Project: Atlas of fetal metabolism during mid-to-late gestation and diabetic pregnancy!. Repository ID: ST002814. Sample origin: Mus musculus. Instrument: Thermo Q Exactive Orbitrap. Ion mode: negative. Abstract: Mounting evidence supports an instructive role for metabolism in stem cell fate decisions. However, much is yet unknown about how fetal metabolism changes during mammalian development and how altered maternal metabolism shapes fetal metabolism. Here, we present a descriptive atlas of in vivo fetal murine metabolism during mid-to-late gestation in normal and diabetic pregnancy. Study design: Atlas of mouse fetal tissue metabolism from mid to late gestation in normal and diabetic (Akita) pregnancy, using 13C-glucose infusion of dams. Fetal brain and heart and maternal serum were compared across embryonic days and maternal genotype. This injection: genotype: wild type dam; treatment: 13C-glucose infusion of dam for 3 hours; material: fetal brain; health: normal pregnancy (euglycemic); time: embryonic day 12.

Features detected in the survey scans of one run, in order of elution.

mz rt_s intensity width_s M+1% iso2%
950.6822 1099 5.1e4 20 - -
183.0231 1099 5.0e4 27 - -
560.3124 1099 5.0e4 27 - -
166.9317 1099 5.0e4 21 - -
122.9836 1099 5.0e4 17 - -
228.8918 1099 5.0e4 24 - -
114.9994 1099 4.4e4 48 - -
873.3741 1099 4.3e4 20 - -
184.9379 1099 4.3e4 27 - -
767.4101 1099 4.1e4 20 - -
293.9181 1099 4.1e4 31 - -
140.9575 1099 4.1e4 24 - -
580.3084 1099 4.0e4 24 - -
81.9893 1099 3.9e4 37 - -
84.9890 1099 3.8e4 34 - -
739.2560 1099 3.7e4 20 - -
122.9729 1099 3.6e4 17 - -
150.9607 1099 3.3e4 31 - -
389.8747 1099 3.2e4 20 - -
140.9315 1099 3.1e4 14 - -
817.3909 1099 3.0e4 20 - -
270.9410 1099 3.0e4 13 - -
970.6753 1099 2.9e4 27 - -
162.9354 1099 2.9e4 24 - -
168.9711 1099 2.8e4 24 - -
188.9734 1099 2.8e4 13 - -
184.8987 1099 2.5e4 17 - -
792.2378 1099 2.5e4 17 - -
782.0712 1099 2.1e4 17 - -
183.9822 1099 2.1e4 21 - -
172.0961 1099 1.7e4 31 - -
268.9228 1102 1.6e5 24 - -
237.9305 1102 1.4e5 24 - -
484.8473 1102 1.4e5 34 - -
187.9535 1102 1.1e5 24 - -
266.9277 1102 1.1e5 58 - -
147.9609 1102 9.9e4 27 - -
246.9408 1102 9.2e4 24 - -
356.9019 1102 9.0e4 24 - -
82.9730 1102 8.9e4 34 - -
165.9714 1102 6.5e4 27 - -
343.8942 1102 6.2e4 34 - -
164.9762 1102 4.2e4 24 - -
440.8834 1102 4.2e4 27 - -
99.0409 1102 3.8e4 34 - -
852.7102 1102 3.7e4 24 - -
131.9660 1102 3.4e4 24 - -
754.4118 1102 3.3e4 17 - -
182.9450 1102 3.3e4 58 - -
895.3623 1102 2.9e4 17 - -
99.0045 1102 2.9e4 44 - -
768.7320 1102 2.8e4 27 - -
144.9543 1102 2.8e4 37 - -
163.9922 1102 2.8e4 13 - -
250.9382 1102 2.7e4 17 - -
810.7245 1102 2.1e4 24 - -
621.8118 1102 1.8e4 20 - -
103.0131 1102 1.8e4 301 - -
100.9945 1106 2.0e5 41 - -
620.7793 1106 1.3e5 14 - -
673.7615 1106 1.0e5 14 - -
693.7571 1106 8.3e4 10 - -
122.9707 1106 7.7e4 27 - -
188.9649 1106 7.5e4 24 - -
746.7415 1106 6.9e4 14 - -
726.7436 1106 6.8e4 17 - -
122.9490 1106 6.5e4 34 - -
640.7749 1106 6.4e4 14 - -
779.7251 1106 5.7e4 14 - -
662.7694 1106 5.5e4 14 - -
100.9908 1106 5.2e4 34 - -
609.7864 1106 5.2e4 17 - -
166.9783 1106 4.7e4 24 - -
100.9702 1106 4.5e4 34 - -
140.9939 1106 4.3e4 24 - -
204.9689 1106 3.6e4 24 - -
190.9531 1106 3.3e4 21 - -
162.9805 1106 2.9e4 17 - -
140.9703 1106 2.8e4 27 - -
144.9924 1106 2.7e4 31 - -
113.0226 1106 2.0e4 133 - -
269.2107 1106 1.8e4 44 - -
100.9727 1109 1.9e5 27 - -
355.8706 1109 1.8e5 14 - -
375.8666 1109 1.7e5 14 - -
628.7667 1109 1.5e5 14 - -
840.6940 1109 1.3e5 14 - -
734.7306 1109 8.6e4 14 - -
587.7935 1109 7.9e4 14 - -
562.7951 1109 7.6e4 14 - -
946.6576 1109 7.2e4 10 - -
567.7979 1109 6.8e4 14 - -
134.9713 1109 3.2e4 342 - -
131.0695 1109 2.1e4 203 - -
456.8317 1113 2.1e5 17 - -
522.8028 1113 1.7e5 17 - -
182.9544 1113 7.1e4 82 - -
500.8213 1113 6.0e4 14 - -
101.0115 1113 6.0e4 37 - -
394.8574 1113 5.4e4 14 - -
